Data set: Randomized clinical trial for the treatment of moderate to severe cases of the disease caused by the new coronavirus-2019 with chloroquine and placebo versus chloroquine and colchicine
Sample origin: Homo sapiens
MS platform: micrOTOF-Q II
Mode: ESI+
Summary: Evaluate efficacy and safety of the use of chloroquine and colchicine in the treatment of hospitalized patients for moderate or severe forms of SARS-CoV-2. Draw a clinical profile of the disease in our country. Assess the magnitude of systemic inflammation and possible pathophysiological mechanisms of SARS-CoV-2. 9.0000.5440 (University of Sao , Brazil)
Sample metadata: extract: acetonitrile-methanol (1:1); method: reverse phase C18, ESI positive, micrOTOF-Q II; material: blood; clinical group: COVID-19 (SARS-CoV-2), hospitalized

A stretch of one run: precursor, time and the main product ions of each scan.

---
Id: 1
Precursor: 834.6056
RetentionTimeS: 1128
mass_to_charge: [283.995, 575.496, 566.389, 785.643, 503.547, 576.549, 653.548, 368.332, 620.308, 104.102]
intensity: [100.0, 76.1, 64.8, 57.8, 56.4, 52.1, 50.7, 47.9, 47.9, 46.5]

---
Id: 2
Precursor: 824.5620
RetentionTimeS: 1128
mass_to_charge: [824.557, 460.976, 640.363, 502.323, 366.224, 278.907, 395.842, 682.433, 376.923, 443.251]
intensity: [100.0, 43.6, 35.3, 30.8, 29.3, 28.6, 28.6, 27.1, 26.3, 24.1]

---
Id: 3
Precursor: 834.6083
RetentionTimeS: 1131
mass_to_charge: [651.530, 465.289, 817.573, 185.079, 337.999, 536.491, 820.433, 107.083, 111.111, 654.536]
intensity: [100.0, 92.0, 80.7, 74.2, 69.4, 67.7, 67.7, 66.1, 66.1, 64.5]

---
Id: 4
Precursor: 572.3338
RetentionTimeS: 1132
mass_to_charge: [371.209, 451.022, 437.235, 104.103, 299.974, 135.974, 414.931, 517.372, 327.116, 361.231]
intensity: [100.0, 67.6, 63.4, 57.7, 57.7, 56.3, 53.5, 53.5, 52.1, 52.1]

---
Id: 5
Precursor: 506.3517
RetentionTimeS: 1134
mass_to_charge: [365.279, 367.302, 398.102, 337.254, 418.013, 423.745, 311.189, 425.111, 114.121, 457.184]
intensity: [100.0, 88.7, 44.3, 35.1, 34.0, 34.0, 32.0, 28.9, 25.8, 24.7]

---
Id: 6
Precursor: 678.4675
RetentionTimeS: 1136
mass_to_charge: [678.466, 676.444, 184.127, 125.002, 675.441, 98.988, 545.896, 452.860, 573.066, 600.879]
intensity: [100.0, 41.0, 5.1, 4.7, 3.8, 3.7, 3.3, 2.9, 2.8, 2.7]

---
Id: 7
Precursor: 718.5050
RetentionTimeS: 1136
mass_to_charge: [718.503, 716.518, 124.999, 184.075, 503.311, 504.344, 104.103, 635.698, 712.594, 563.116]
intensity: [100.0, 17.5, 12.0, 9.6, 9.4, 3.9, 3.2, 2.3, 2.1, 2.1]

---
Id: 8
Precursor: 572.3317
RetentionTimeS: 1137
mass_to_charge: [572.334, 124.994, 184.072, 570.466, 371.219, 478.314, 304.808, 546.846, 372.221, 416.306]
intensity: [100.0, 43.0, 39.5, 39.0, 38.4, 37.8, 33.7, 33.7, 27.9, 27.9]

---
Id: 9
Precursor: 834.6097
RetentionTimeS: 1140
mass_to_charge: [576.539, 535.428, 816.520, 769.866, 575.523, 561.310, 446.323, 605.512, 776.456, 283.999]
intensity: [100.0, 85.7, 77.8, 76.2, 73.0, 71.4, 65.1, 63.5, 63.5, 61.9]

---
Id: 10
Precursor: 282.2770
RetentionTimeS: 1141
mass_to_charge: [282.273, 265.248, 97.094, 100.078, 111.128, 107.085, 114.093, 125.096, 266.252, 109.090]
intensity: [100.0, 37.0, 30.0, 24.8, 21.7, 20.4, 16.8, 14.0, 13.2, 12.7]

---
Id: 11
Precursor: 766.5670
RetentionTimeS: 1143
mass_to_charge: [628.531, 627.525, 764.604, 124.999, 304.249, 749.497, 629.532, 708.475, 76.048, 763.608]
intensity: [100.0, 83.7, 69.9, 49.2, 31.0, 28.1, 22.7, 22.7, 21.7, 21.2]

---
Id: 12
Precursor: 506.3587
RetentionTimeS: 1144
mass_to_charge: [367.282, 463.210, 389.811, 434.860, 317.251, 339.209, 137.011, 366.275, 391.193, 365.264]
intensity: [100.0, 29.8, 26.9, 25.1, 24.6, 24.6, 24.0, 23.4, 23.4, 19.3]

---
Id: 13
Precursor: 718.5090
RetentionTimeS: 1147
mass_to_charge: [718.508, 716.482, 124.994, 104.110, 503.316, 87.092, 276.215, 407.727, 184.082, 285.144]
intensity: [100.0, 23.7, 16.0, 8.2, 6.0, 3.9, 3.9, 3.7, 3.3, 3.1]

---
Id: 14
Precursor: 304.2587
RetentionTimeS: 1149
mass_to_charge: [287.214, 109.095, 117.058, 105.067, 103.043, 106.071, 101.056, 94.074, 91.050, 288.220]
intensity: [100.0, 88.2, 88.2, 79.4, 70.6, 66.2, 57.4, 52.9, 50.0, 32.3]

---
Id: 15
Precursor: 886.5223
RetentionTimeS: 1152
mass_to_charge: [283.995, 382.390, 870.519, 391.092, 298.030, 362.084, 785.594, 503.332, 425.865, 452.171]
intensity: [100.0, 52.9, 43.1, 42.2, 41.2, 39.2, 39.2, 38.2, 37.3, 37.3]

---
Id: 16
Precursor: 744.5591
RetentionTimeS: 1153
mass_to_charge: [744.567, 124.996, 603.533, 742.472, 604.535, 104.101, 683.418, 605.562, 132.014, 601.534]
intensity: [100.0, 18.1, 11.8, 10.8, 10.1, 9.3, 6.1, 5.6, 4.7, 4.3]

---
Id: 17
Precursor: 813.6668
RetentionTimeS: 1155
mass_to_charge: [813.673, 104.105, 758.571, 125.004, 184.075, 506.358, 780.552, 524.268, 483.215, 629.524]
intensity: [100.0, 15.8, 14.3, 10.9, 10.6, 10.4, 7.8, 7.7, 7.4, 7.4]

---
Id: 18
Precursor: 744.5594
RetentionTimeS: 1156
mass_to_charge: [744.558, 184.080, 742.508, 124.996, 741.485, 639.153, 547.331, 603.529, 98.971, 306.264]
intensity: [100.0, 8.6, 8.0, 5.6, 3.4, 3.3, 3.3, 3.3, 2.5, 2.4]

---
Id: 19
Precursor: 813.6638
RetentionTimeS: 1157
mass_to_charge: [184.072, 104.101, 758.568, 503.315, 507.342, 809.617, 185.073, 796.633, 126.996, 417.726]
intensity: [100.0, 45.2, 37.9, 28.9, 26.7, 26.3, 25.4, 24.1, 23.3, 23.3]

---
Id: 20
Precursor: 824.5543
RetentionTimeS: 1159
mass_to_charge: [824.549, 767.493, 766.476, 127.054, 265.085, 420.221, 517.316, 509.353, 146.997, 726.399]
intensity: [100.0, 27.3, 13.7, 8.5, 8.3, 7.7, 7.3, 7.2, 6.8, 6.8]

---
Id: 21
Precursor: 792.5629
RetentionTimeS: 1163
mass_to_charge: [651.526, 652.535, 792.574, 653.540, 124.999, 311.315, 91.049, 654.566, 385.296, 737.538]
intensity: [100.0, 81.1, 80.6, 21.3, 11.0, 7.4, 7.1, 5.3, 5.0, 5.0]

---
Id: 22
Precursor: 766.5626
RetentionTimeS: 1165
mass_to_charge: [766.560, 627.525, 764.544, 628.528, 184.071, 310.305, 610.968, 733.807, 105.074, 91.050]
intensity: [100.0, 37.0, 29.9, 23.5, 13.8, 8.2, 6.9, 6.1, 5.5, 5.1]

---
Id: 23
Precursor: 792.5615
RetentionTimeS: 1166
mass_to_charge: [651.528, 652.541, 792.570, 653.543, 117.067, 184.076, 341.308, 109.101, 342.299, 104.110]
intensity: [100.0, 74.6, 42.0, 23.8, 10.2, 8.6, 8.3, 8.1, 6.1, 5.3]

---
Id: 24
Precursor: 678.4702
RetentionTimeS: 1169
mass_to_charge: [678.469, 676.454, 124.996, 184.074, 104.107, 133.074, 128.987, 109.098, 515.248, 643.436]
intensity: [100.0, 26.4, 10.7, 4.3, 3.8, 3.5, 3.1, 3.1, 2.8, 2.6]

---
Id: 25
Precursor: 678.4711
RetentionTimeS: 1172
mass_to_charge: [678.468, 676.456, 124.995, 184.077, 104.100, 658.793, 98.979, 522.338, 303.285, 105.064]
intensity: [100.0, 17.1, 11.5, 3.4, 2.6, 2.4, 2.3, 2.3, 2.2, 2.1]

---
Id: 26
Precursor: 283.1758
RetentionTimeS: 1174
mass_to_charge: [104.045, 91.048, 257.093, 119.082, 89.032, 105.052, 125.129, 246.234, 100.064, 108.095]
intensity: [100.0, 70.4, 55.6, 53.1, 48.1, 40.7, 32.1, 21.0, 19.8, 16.1]

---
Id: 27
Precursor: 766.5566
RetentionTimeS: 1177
mass_to_charge: [766.565, 627.532, 764.557, 628.532, 378.264, 748.454, 92.046, 119.076, 104.101, 738.585]
intensity: [100.0, 59.0, 38.0, 21.0, 13.8, 11.4, 9.1, 8.7, 8.6, 8.2]

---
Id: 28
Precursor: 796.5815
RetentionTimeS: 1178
mass_to_charge: [796.572, 786.604, 787.592, 788.594, 125.001, 645.490, 697.386, 785.602, 634.075, 326.204]
intensity: [100.0, 25.7, 11.3, 10.1, 8.7, 7.0, 7.0, 7.0, 6.6, 6.3]

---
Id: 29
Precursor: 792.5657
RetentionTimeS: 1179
mass_to_charge: [651.535, 652.530, 653.532, 117.067, 86.092, 107.078, 184.073, 98.979, 426.151, 131.080]
intensity: [100.0, 64.6, 21.7, 14.7, 7.5, 7.1, 6.0, 5.9, 5.8, 5.5]

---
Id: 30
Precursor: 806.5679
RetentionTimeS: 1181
mass_to_charge: [806.564, 124.997, 184.075, 98.980, 104.108, 185.073, 146.976, 749.498, 786.592, 625.509]
intensity: [100.0, 40.9, 33.8, 6.2, 5.8, 4.0, 2.9, 2.6, 2.3, 1.6]
